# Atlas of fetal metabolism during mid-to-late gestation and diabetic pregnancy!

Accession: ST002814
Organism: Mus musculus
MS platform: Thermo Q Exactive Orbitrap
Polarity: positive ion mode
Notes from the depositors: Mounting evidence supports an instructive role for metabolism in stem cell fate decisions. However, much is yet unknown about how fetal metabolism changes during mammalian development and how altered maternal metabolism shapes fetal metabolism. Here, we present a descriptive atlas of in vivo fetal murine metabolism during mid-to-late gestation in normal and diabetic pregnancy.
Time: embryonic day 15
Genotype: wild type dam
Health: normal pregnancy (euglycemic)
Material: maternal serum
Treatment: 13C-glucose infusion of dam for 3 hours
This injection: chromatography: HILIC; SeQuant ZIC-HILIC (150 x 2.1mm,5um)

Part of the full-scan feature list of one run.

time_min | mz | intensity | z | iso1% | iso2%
8.65 | 393.055 | 2.7e4 | - | - | -
8.70 | 377.144 | 2.9e5 | - | - | -
8.70 | 400.143 | 2.6e5 | 1 | 16 | -
8.70 | 234.076 | 2.1e5 | - | - | -
8.70 | 315.157 | 8.0e4 | - | - | -
8.70 | 315.137 | 6.7e4 | - | - | -
8.70 | 429.978 | 6.2e4 | - | - | -
8.70 | 393.118 | 5.1e4 | - | - | -
8.70 | 250.050 | 4.5e4 | - | - | -
8.70 | 376.141 | 3.2e4 | - | - | -
8.70 | 339.036 | 2.9e4 | - | - | -
8.70 | 359.029 | 2.1e4 | - | - | -
8.70 | 110.071 | 1.9e4 | - | - | -
8.70 | 172.096 | 1.9e4 | - | - | -
8.75 | 223.092 | 8.7e4 | - | - | -
8.75 | 262.102 | 5.7e4 | - | - | -
8.75 | 164.008 | 4.7e4 | - | - | -
8.75 | 311.171 | 3.4e4 | - | - | -
8.81 | 142.026 | 2.8e5 | - | - | -
8.81 | 263.086 | 2.5e5 | - | - | -
8.81 | 276.155 | 2.0e5 | 1 | 14 | -
8.86 | 429.020 | 1.1e5 | - | - | -
8.86 | 526.997 | 8.2e4 | - | - | -
8.86 | 756.469 | 5.9e4 | - | - | -
8.86 | 212.064 | 5.0e4 | - | - | -
8.91 | 223.074 | 1.8e5 | - | - | -
8.91 | 176.961 | 1.1e5 | - | - | -
8.91 | 294.114 | 5.1e4 | - | - | -
8.91 | 527.955 | 3.0e4 | - | - | -
8.91 | 350.154 | 3.0e4 | - | - | -
8.97 | 307.112 | 2.3e5 | - | - | -
8.97 | 293.163 | 1.5e5 | - | - | -
8.97 | 196.960 | 1.5e5 | - | - | -
8.97 | 336.892 | 1.4e5 | - | - | -
8.97 | 353.919 | 1.3e5 | - | - | -
8.97 | 293.027 | 1.3e5 | - | - | -
8.97 | 293.129 | 1.1e5 | - | - | -
8.97 | 514.835 | 9.5e4 | - | - | -
8.97 | 98.984 | 9.0e4 | - | - | -
8.97 | 218.942 | 8.9e4 | - | - | -
8.97 | 400.899 | 6.1e4 | - | - | -
8.97 | 116.011 | 5.0e4 | - | - | -
8.97 | 414.895 | 4.1e4 | - | - | -
8.97 | 536.817 | 4.0e4 | - | - | -
8.97 | 628.010 | 3.8e4 | - | - | -
8.97 | 224.185 | 3.3e4 | - | - | -
9.02 | 438.841 | 2.0e5 | - | - | -
9.02 | 293.048 | 2.0e5 | 1 | 16 | -
9.02 | 531.862 | 9.0e4 | - | - | -
9.02 | 777.370 | 6.5e4 | - | - | -
9.02 | 239.924 | 5.8e4 | - | - | -
9.02 | 120.966 | 5.8e4 | - | - | -
9.02 | 736.615 | 4.9e4 | - | - | -
9.02 | 629.838 | 4.8e4 | - | - | -
9.02 | 237.195 | 2.4e4 | - | - | -
9.02 | 102.091 | 2.3e4 | - | - | -
9.08 | 146.044 | 2.1e5 | - | - | -
9.08 | 74.097 | 5.7e4 | - | - | -
9.08 | 654.767 | 5.6e4 | - | - | -
9.08 | 874.385 | 4.0e4 | - | - | -
9.08 | 280.048 | 3.8e4 | - | - | -
9.08 | 88.039 | 3.3e4 | - | - | -
9.08 | 351.186 | 3.3e4 | - | - | -
9.08 | 436.877 | 3.2e4 | - | - | -
9.08 | 195.122 | 2.8e4 | - | - | -
9.14 | 414.882 | 1.6e5 | - | - | -
9.14 | 365.154 | 4.4e4 | - | - | -
9.14 | 391.283 | 3.8e4 | - | - | -
9.14 | 610.984 | 3.0e4 | - | - | -
9.14 | 203.052 | 2.5e4 | - | - | -
9.19 | 214.032 | 2.4e5 | - | - | -
9.19 | 256.927 | 1.4e5 | - | - | -
9.19 | 358.875 | 9.0e4 | - | - | -
9.19 | 608.995 | 5.1e4 | - | - | -
9.19 | 193.987 | 4.7e4 | - | - | -
9.19 | 353.132 | 4.0e4 | - | - | -
9.19 | 530.034 | 3.9e4 | - | - | -
9.19 | 756.030 | 3.5e4 | - | - | -
9.19 | 273.953 | 3.2e4 | - | - | -
9.25 | 508.001 | 5.2e4 | - | - | -
9.25 | 212.010 | 5.0e4 | - | - | -
9.25 | 338.900 | 4.7e4 | - | - | -
9.25 | 728.953 | 4.2e4 | - | - | -
9.25 | 131.118 | 4.0e4 | - | - | -
9.25 | 432.058 | 3.9e4 | - | - | -
9.29 | 511.019 | 2.7e5 | 1 | 22 | 10
9.29 | 278.909 | 7.7e4 | - | - | -
9.29 | 240.924 | 7.1e4 | - | - | -
9.35 | 295.149 | 2.5e5 | 1 | 24 | 13
9.35 | 315.184 | 1.5e5 | - | - | -
9.35 | 301.169 | 6.7e4 | - | - | -
9.35 | 799.521 | 5.5e4 | - | - | -
9.35 | 415.030 | 4.3e4 | - | - | -
9.35 | 198.943 | 4.0e4 | - | - | -
9.35 | 650.951 | 3.9e4 | - | - | -
9.35 | 312.174 | 3.8e4 | - | - | -
9.35 | 205.154 | 2.7e4 | - | - | -
9.35 | 188.128 | 2.4e4 | - | - | -
9.40 | 343.190 | 2.4e5 | - | - | -
9.40 | 340.180 | 7.8e4 | - | - | -
